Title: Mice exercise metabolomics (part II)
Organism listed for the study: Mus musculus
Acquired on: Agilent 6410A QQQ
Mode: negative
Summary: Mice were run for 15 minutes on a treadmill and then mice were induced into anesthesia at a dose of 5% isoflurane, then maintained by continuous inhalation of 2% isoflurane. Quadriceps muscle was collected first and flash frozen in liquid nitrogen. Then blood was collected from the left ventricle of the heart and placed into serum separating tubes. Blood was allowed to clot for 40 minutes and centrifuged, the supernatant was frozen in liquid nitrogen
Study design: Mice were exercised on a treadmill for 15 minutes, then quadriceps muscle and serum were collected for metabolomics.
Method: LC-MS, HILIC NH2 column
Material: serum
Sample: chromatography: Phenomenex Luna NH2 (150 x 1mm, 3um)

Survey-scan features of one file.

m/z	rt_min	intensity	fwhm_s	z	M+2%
116.964	25.40	1.1e3	39	-	-
193.059	25.40	1.0e3	17	-	-
261.059	25.40	1.0e3	8	-	-
115.080	25.40	8.2e2	31	-	-
440.874	25.41	1.9e3	21	1	-
174.957	25.43	1.9e3	10	-	-
160.846	25.43	1.3e3	19	-	-
255.826	25.43	1.1e3	8	-	-
487.286	25.45	8.9e2	58	-	-
174.061	25.45	7.4e2	17	-	-
214.917	25.46	2.0e3	28	-	-
195.814	25.46	1.5e3	36	-	-
155.953	25.46	1.5e3	23	-	-
331.921	25.46	1.3e3	24	-	-
186.979	25.46	9.5e2	6	-	-
476.842	25.46	7.4e2	34	-	-
332.919	25.48	2.0e3	30	-	-
338.900	25.50	1.8e3	22	-	-
806.990	25.51	1.5e3	9	-	-
705.991	25.51	9.6e2	27	-	-
397.869	25.53	1.6e3	34	-	-
59.018	25.53	9.3e2	54	-	-
152.942	25.53	8.0e2	34	-	-
248.049	25.55	7.6e2	9	-	-
283.266	25.58	1.4e3	25	-	-
157.126	25.58	1.3e3	20	-	-
193.060	25.58	8.0e2	10	-	-
134.897	25.58	7.8e2	16	-	-
259.926	25.60	2.1e3	44	-	-
294.894	25.60	7.6e2	38	-	-
177.044	25.60	7.4e2	13	-	-
260.922	25.61	1.4e3	39	-	-
331.924	25.61	1.3e3	37	-	-
552.823	25.61	7.2e2	54	-	-
230.919	25.63	8.3e2	8	-	-
186.975	25.63	6.9e2	10	-	-
398.867	25.65	1.4e3	54	-	-
290.906	25.65	1.1e3	23	-	-
329.929	25.65	8.1e2	7	-	-
186.979	25.66	8.1e2	9	-	-
191.027	25.66	7.8e2	21	-	-
440.876	25.68	1.9e3	23	-	-
155.950	25.68	1.5e3	9	-	-
350.864	25.68	7.5e2	18	-	-
366.891	25.70	1.6e3	78	-	-
157.130	25.70	1.3e3	22	-	-
143.112	25.70	9.3e2	38	-	-
248.975	25.71	1.4e3	26	-	-
196.906	25.71	1.3e3	16	-	-
285.103	25.71	1.2e3	24	-	-
193.057	25.71	9.9e2	13	-	-
211.936	25.71	7.6e2	40	-	-
311.912	25.73	1.9e3	16	-	-
414.879	25.73	1.3e3	64	-	-
208.074	25.73	1.1e3	33	-	-
255.824	25.73	1.0e3	18	-	-
517.852	25.73	9.1e2	18	-	-
160.845	25.75	1.2e3	18	-	-
370.873	25.76	1.1e3	34	-	-
276.936	25.78	1.3e3	14	-	-
439.884	25.81	1.0e3	8	-	-
329.927	25.83	1.1e3	18	-	-
198.961	25.83	1.1e3	12	-	-
230.920	25.83	9.0e2	8	-	-
219.849	25.83	7.8e2	37	-	-
253.025	25.83	7.1e2	14	-	-
332.922	25.85	1.6e3	22	-	-
352.860	25.85	1.3e3	66	-	-
257.823	25.85	1.2e3	50	-	-
174.066	25.85	8.1e2	12	-	-
253.020	25.85	7.0e2	14	-	-
197.813	25.86	2.0e3	30	-	-
313.913	25.86	1.6e3	38	-	-
276.940	25.86	1.3e3	9	-	-
293.898	25.86	8.6e2	14	-	-
196.910	25.88	1.3e3	22	-	-
290.912	25.88	9.8e2	10	-	-
475.850	25.88	8.8e2	11	-	-
260.926	25.90	1.4e3	22	-	-
397.872	25.90	1.1e3	18	-	-
194.912	25.90	1.0e3	16	-	-
325.025	25.90	9.8e2	26	-	-
412.833	25.90	8.4e2	7	-	-
311.915	25.91	2.1e3	32	-	-
249.044	25.91	1.7e3	22	-	-
313.917	25.91	1.4e3	10	-	-
289.914	25.91	1.1e3	42	-	-
456.835	25.91	1.0e3	46	-	-
255.830	25.91	1.0e3	13	-	-
143.114	25.91	6.9e2	13	-	-
116.968	25.93	9.5e2	28	-	-
194.942	25.93	8.6e2	11	-	-
199.810	25.93	8.6e2	47	-	-
335.906	25.95	2.3e3	81	-	-
272.893	25.95	1.6e3	10	-	-
160.849	25.95	1.3e3	13	-	-
439.879	25.95	9.7e2	76	-	-
186.981	25.95	9.4e2	13	-	-
173.082	25.95	6.8e2	15	-	-
297.828	25.96	1.4e3	13	-	-
352.867	25.96	1.0e3	12	-	-
230.925	25.96	9.5e2	13	-	-
442.874	25.96	9.4e2	20	-	-
338.903	25.98	1.7e3	22	-	-
208.079	25.98	1.0e3	7	-	-
412.829	25.98	7.8e2	16	-	-
211.939	25.98	7.3e2	17	-	-
176.053	26.00	1.7e3	9	-	-
248.979	26.00	1.4e3	13	-	-
370.874	26.01	1.1e3	24	-	-
268.907	26.01	7.5e2	11	-	-
272.888	26.05	1.6e3	8	-	-
313.911	26.05	1.6e3	14	-	-
230.921	26.05	7.6e2	12	-	-
372.972	26.05	7.0e2	10	-	-
395.870	26.06	1.3e3	29	-	-
211.936	26.06	7.7e2	36	-	-
350.862	26.06	6.7e2	9	-	-
197.811	26.08	1.8e3	20	-	-
255.827	26.08	1.1e3	9	-	-
380.905	26.10	1.0e3	19	-	-
578.818	26.10	9.4e2	48	-	-
186.976	26.10	8.4e2	24	-	-
116.964	26.10	7.5e2	10	-	-
248.976	26.11	1.5e3	9	-	-
196.907	26.13	1.3e3	20	-	-
475.843	26.13	9.9e2	30	-	-
209.066	26.13	8.2e2	11	-	-
338.899	26.16	1.9e3	21	1	-
274.881	26.16	1.1e3	6	-	-
260.921	26.16	1.1e3	6	-	-
299.821	26.16	9.0e2	14	-	-
195.812	26.18	1.6e3	5	-	-
285.102	26.18	1.2e3	22	-	-
442.869	26.18	1.1e3	34	-	-
289.911	26.18	1.0e3	14	-	-
272.887	26.20	1.8e3	12	-	-
248.972	26.20	1.6e3	9	-	-
705.993	26.20	6.9e2	30	-	-
259.922	26.21	1.7e3	10	-	-
397.868	26.21	1.3e3	32	-	-
414.875	26.21	1.1e3	13	-	-
398.866	26.21	1.1e3	41	-	-
157.125	26.21	1.1e3	17	-	-
318.889	26.21	8.7e2	6	-	-
230.915	26.21	8.3e2	6	-	-
334.148	26.21	6.9e2	8	-	-
193.055	26.21	6.7e2	9	-	-
214.915	26.23	1.8e3	12	-	-
171.143	26.23	7.5e2	39	-	-
473.845	26.23	7.1e2	12	-	-
194.938	26.25	7.5e2	8	-	-
310.903	26.28	2.3e3	11	-	-
331.921	26.28	1.1e3	24	-	-
440.877	26.30	2.0e3	60	1	-
261.060	26.30	1.2e3	22	-	-
162.844	26.30	1.1e3	6	-	-
339.037	26.30	8.7e2	16	-	-
212.936	26.30	7.1e2	11	-	-
160.846	26.31	1.5e3	15	-	-
412.825	26.31	8.6e2	28	-	-
195.815	26.33	1.5e3	7	-	-
248.978	26.33	1.3e3	11	-	-
194.911	26.33	9.9e2	8	-	-
290.907	26.33	8.6e2	17	-	-
193.060	26.33	8.3e2	10	-	-
134.898	26.33	6.9e2	8	-	-
274.886	26.35	1.1e3	9	-	-
209.073	26.35	6.7e2	8	-	-
318.893	26.36	8.7e2	11	-	-
174.062	26.36	8.3e2	20	-	-
294.895	26.36	7.5e2	12	-	-
366.896	26.38	1.4e3	10	-	-
255.828	26.38	1.1e3	18	-	-
534.814	26.38	1.1e3	24	-	-
456.833	26.38	9.5e2	34	1	-
214.920	26.40	1.8e3	9	-	-
476.843	26.40	7.1e2	9	-	-
335.911	26.41	2.1e3	19	-	-
395.876	26.41	1.2e3	17	-	-
219.851	26.41	9.4e2	11	-	-
253.026	26.41	9.1e2	14	-	-
199.813	26.41	8.3e2	12	-	-
160.851	26.45	1.5e3	10	-	-
209.944	26.48	1.9e3	8	-	-
338.903	26.48	1.8e3	40	-	-
195.821	26.48	1.7e3	6	-	-
289.916	26.48	1.1e3	16	-	-
219.855	26.48	8.3e2	6	-	-
249.044	26.50	1.9e3	22	-	-
259.930	26.50	1.8e3	12	-	-
248.981	26.50	1.7e3	9	-	-
370.876	26.50	9.6e2	23	-	-
997.013	26.50	9.3e2	84	-	-
152.947	26.50	7.5e2	13	-	-
294.898	26.50	7.2e2	15	-	-
350.868	26.50	7.0e2	18	-	-
332.925	26.51	1.9e3	8	-	-
116.972	26.51	8.3e2	10	-	-
442.875	26.53	9.7e2	12	-	-
261.065	26.55	1.5e3	13	-	-
221.851	26.55	7.3e2	7	-	-
337.903	26.56	1.9e3	7	-	-
474.844	26.56	1.3e3	7	-	-
352.859	26.56	8.2e2	7	-	-
364.892	26.58	2.3e3	7	-	-
283.269	26.58	1.5e3	59	-	-
299.823	26.58	1.3e3	10	-	-
365.891	26.58	9.8e2	38	-	-
880.024	26.58	8.7e2	123	-	-
249.041	26.60	2.2e3	7	-	-
310.908	26.60	2.0e3	9	-	-
276.937	26.60	1.5e3	29	-	-
257.823	26.60	1.4e3	7	-	-
274.885	26.60	1.0e3	15	-	-
248.050	26.60	9.0e2	12	-	-
325.022	26.60	8.0e2	7	-	-
156.952	26.63	1.1e3	9	-	-
470.256	26.63	7.5e2	7	-	-
198.960	26.65	1.1e3	15	-	-
299.827	26.70	1.6e3	29	-	-
259.824	26.70	9.2e2	11	-	-
219.852	26.71	1.6e3	33	-	-
311.913	26.73	1.5e3	6	-	-
162.843	26.73	1.5e3	6	-	-
116.968	26.73	9.1e2	18	-	-
289.915	26.75	1.2e3	9	-	-
115.082	26.75	1.1e3	17	-	-
488.280	26.75	1.1e3	14	-	-
339.037	26.75	9.8e2	14	-	-
257.929	26.76	2.2e3	6	-	-
176.053	26.76	1.9e3	26	-	-
171.142	26.76	1.2e3	6	-	-
198.964	26.76	9.2e2	14	-	-
318.893	26.76	7.9e2	19	-	-
261.061	26.78	1.4e3	6	-	-
313.913	26.78	1.2e3	8	-	-
173.084	26.78	7.5e2	6	-	-
209.940	26.80	2.2e3	16	-	-
155.953	26.80	1.9e3	50	-	-
160.849	26.80	1.6e3	14	-	-
333.805	26.80	6.6e2	20	-	-
444.246	26.81	1.2e3	31	-	-
255.831	26.83	2.3e3	8	-	-
119.032	26.83	2.0e3	11	-	-
311.917	26.83	1.6e3	19	-	-
370.874	26.83	6.9e2	25	-	-
297.829	26.85	2.1e3	13	-	-
489.283	26.85	2.0e3	17	-	-
396.872	26.85	1.7e3	15	-	-
221.852	26.85	1.5e3	5	-	-
256.243	26.85	7.2e2	41	-	-
335.804	26.85	7.0e2	20	-	-
257.933	26.86	1.9e3	29	-	-
274.888	26.86	8.9e2	9	-	-
268.911	26.86	7.7e2	11	-	-
591.334	26.86	6.8e2	8	-	-
195.822	26.88	1.5e3	7	-	-
661.376	26.88	1.3e3	44	1	-
477.272	26.88	1.2e3	41	1	-
505.281	26.88	1.0e3	19	-	-
199.815	26.88	1.0e3	16	-	-
416.275	26.88	1.0e3	43	-	-
529.297	26.88	9.8e2	50	-	-
486.257	26.88	7.5e2	45	-	-
637.358	26.88	7.5e2	10	-	-
472.256	26.88	7.0e2	22	-	-
325.032	26.90	1.6e3	8	-	-
299.833	26.90	1.5e3	6	-	-
470.261	26.90	1.4e3	40	-	-
449.303	26.90	1.2e3	8	-	-
160.853	26.90	1.1e3	6	-	-
499.289	26.90	8.9e2	8	-	-
274.892	26.90	8.7e2	16	3	-
681.355	26.90	7.3e2	39	-	-
515.288	26.91	1.2e3	63	-	-
186.980	26.91	1.1e3	27	-	-
447.283	26.91	1.1e3	13	-	-
143.114	26.91	1.1e3	18	-	-
134.900	26.91	1.0e3	11	-	-
313.915	26.91	9.6e2	30	-	-
636.362	26.91	9.0e2	26	-	-
289.104	26.91	8.0e2	16	-	-
607.386	26.91	7.7e2	19	-	-
419.214	26.91	7.5e2	23	-	-
268.161	26.91	7.5e2	5	-	-
444.980	26.93	1.2e3	11	-	-
280.991	26.93	1.2e3	24	-	-
212.937	26.93	9.9e2	35	-	-
519.275	26.93	9.1e2	36	-	-
423.285	26.93	8.3e2	13	-	-
432.269	26.93	7.6e2	22	-	-
461.287	26.95	1.7e3	37	-	-
330.986	26.95	1.6e3	6	-	-
196.916	26.95	1.4e3	6	-	-
380.985	26.95	1.3e3	6	-	-
186.985	26.95	9.3e2	11	-	-
334.157	26.95	7.0e2	11	-	-
293.903	26.95	6.8e2	9	-	-
194.919	26.96	2.0e3	6	-	-
199.181	26.96	1.7e3	6	-	-
157.135	26.96	1.6e3	6	-	-
174.069	26.96	1.5e3	11	-	-
209.075	26.96	1.3e3	19	-	-
211.941	26.96	1.3e3	12	-	-
390.260	26.96	1.1e3	21	-	-
430.979	26.96	1.0e3	12	-	-
259.828	26.96	8.6e2	9	-	-
287.920	26.98	2.2e3	24	-	-
489.286	26.98	2.1e3	39	-	-
544.968	26.98	1.3e3	7	3	-
480.973	26.98	1.1e3	9	-	-
609.356	26.98	8.0e2	21	-	-
527.281	26.98	6.9e2	20	-	-
366.891	27.00	1.5e3	24	-	-
594.967	27.00	1.5e3	7	-	-
644.964	27.00	1.4e3	12	-	-
335.906	27.00	9.8e2	7	-	-
663.355	27.00	9.4e2	50	-	-
407.280	27.00	8.9e2	19	-	-
473.284	27.00	8.1e2	18	-	-
314.914	27.01	1.5e3	17	-	-
366.896	27.01	1.5e3	16	-	-
134.904	27.01	1.0e3	7	-	-
447.277	27.01	9.4e2	11	-	-
581.371	27.01	9.2e2	33	-	-
694.959	27.01	9.0e2	150	-	-
116.968	27.01	8.7e2	8	-	-
236.186	27.01	7.9e2	14	-	-
665.352	27.01	6.8e2	13	-	-
449.294	27.03	1.3e3	45	-	-
330.977	27.03	1.2e3	18	-	-
196.910	27.03	1.2e3	12	-	-
529.292	27.03	8.3e2	12	-	-
488.287	27.05	1.3e3	19	-	-
192.075	27.05	1.1e3	42	-	-
460.243	27.05	8.5e2	43	-	-
275.111	27.05	6.9e2	34	-	-
433.300	27.06	2.2e3	30	-	-
281.255	27.06	2.1e3	7	-	-
214.922	27.06	1.6e3	8	-	-
339.042	27.06	1.4e3	23	-	-
290.912	27.06	9.2e2	51	-	-
505.283	27.06	8.1e2	5	-	-
174.960	27.08	2.3e3	36	-	-
255.828	27.08	2.2e3	15	-	-
197.816	27.08	2.0e3	10	-	-
115.081	27.08	1.2e3	11	-	-
241.226	27.08	9.6e2	14	-	-
263.062	27.08	8.9e2	14	-	-
806.988	27.08	7.5e2	22	-	-
502.268	27.08	7.1e2	30	-	-
318.157	27.08	6.9e2	16	-	-
501.269	27.10	1.5e3	39	1	-
299.824	27.10	1.4e3	11	-	-
635.361	27.10	1.3e3	47	-	-
253.023	27.10	8.8e2	17	-	-
462.280	27.10	7.9e2	22	-	-
334.152	27.10	7.7e2	15	-	-
194.913	27.11	2.1e3	9	-	-
325.026	27.11	2.0e3	6	1	-
249.978	27.11	1.0e3	19	-	-
504.284	27.11	9.2e2	16	-	-
230.991	27.11	8.8e2	18	-	-
293.183	27.11	8.4e2	12	-	-
637.356	27.11	7.6e2	8	-	-
234.011	27.11	6.9e2	21	-	-
310.910	27.13	2.0e3	15	-	-
463.280	27.13	9.6e2	35	1	-
380.980	27.13	7.6e2	31	-	-
401.202	27.13	6.7e2	24	-	-
193.061	27.15	1.3e3	21	-	-
274.060	27.15	1.1e3	23	-	-
195.038	27.15	9.8e2	26	-	-
268.164	27.15	7.5e2	16	-	-
437.275	27.15	7.1e2	13	-	-
607.390	27.15	6.7e2	6	-	-
156.950	27.16	1.0e3	13	-	-
116.966	27.16	8.5e2	13	-	-
143.112	27.18	1.3e3	19	-	-
444.250	27.20	1.0e3	10	-	-
289.919	27.20	1.0e3	12	-	-
490.286	27.20	6.7e2	14	-	-
199.809	27.21	1.3e3	35	-	-
311.911	27.21	1.2e3	13	-	-
248.049	27.21	1.2e3	39	-	-
250.986	27.21	9.5e2	15	-	-
447.282	27.21	8.7e2	6	-	-
327.022	27.21	8.6e2	36	-	-
505.283	27.23	7.3e2	9	-	-
253.014	27.25	6.9e2	8	-	-
285.105	27.26	2.0e3	18	-	-
171.145	27.26	1.6e3	31	-	-
377.092	27.26	7.1e2	23	-	-
255.826	27.28	1.7e3	15	-	-
430.983	27.28	8.3e2	15	-	-
259.824	27.28	7.7e2	14	-	-
331.108	27.28	6.9e2	14	-	-
119.036	27.30	2.3e3	17	-	-
261.062	27.30	2.0e3	19	-	-
